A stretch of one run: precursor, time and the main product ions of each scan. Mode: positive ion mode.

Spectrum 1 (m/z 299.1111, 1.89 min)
299.1112  1.000
281.1370  0.136
239.1266  0.160
197.0820  0.187
155.9757  0.119
146.1491  0.101
111.0805  0.111
109.0649  0.160
99.0447  0.176
91.8917  0.172
55.0185  0.141

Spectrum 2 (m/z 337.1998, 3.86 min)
337.1987  1.000
319.2322  0.050
319.1920  0.061
301.1812  0.053
294.1275  0.046
189.1258  0.044
167.1066  0.056
167.0517  0.047
161.0961  0.060
159.1173  0.045
157.1004  0.042
137.0962  0.053
125.0969  0.052
125.0602  0.061
123.0807  0.101
121.0653  0.055
111.0809  0.050
109.0651  0.103
107.0856  0.056
105.0701  0.060
99.0805  0.047
99.0442  0.102
95.0859  0.072
95.0493  0.078
93.0703  0.068
85.0653  0.069
78.1108  0.092
78.1071  0.051

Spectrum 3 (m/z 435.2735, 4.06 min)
435.2744  1.000
371.6550  0.060
209.1165  0.067
209.0807  0.147
194.8232  0.056
181.0506  0.088
177.0557  0.131
163.1125  0.065
149.0961  0.068
149.0607  0.080
145.1009  0.080
125.0967  0.079
125.0599  0.064
121.0646  0.112
107.0492  0.067
99.0440  0.135
95.0490  0.070
83.0498  0.050
78.1115  0.102
78.1075  0.116
55.9696  0.052

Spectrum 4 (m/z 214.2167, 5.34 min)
214.2174  1.000
162.0456  0.084
106.9487  0.084
54.0122  0.076

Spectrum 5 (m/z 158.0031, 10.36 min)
158.0031  0.025
148.0188  0.046
130.0078  0.054
125.0027  1.000
120.0241  0.020
112.1120  0.097
106.9921  0.759
97.0077  0.387
86.0965  0.037
78.9973  0.186

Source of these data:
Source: Homo sapiens
Mass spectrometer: Q Exactive
Material: skin swab
Study: Pharm vs Control Skin study
Tags: Skin, Metabolomics, Drugs
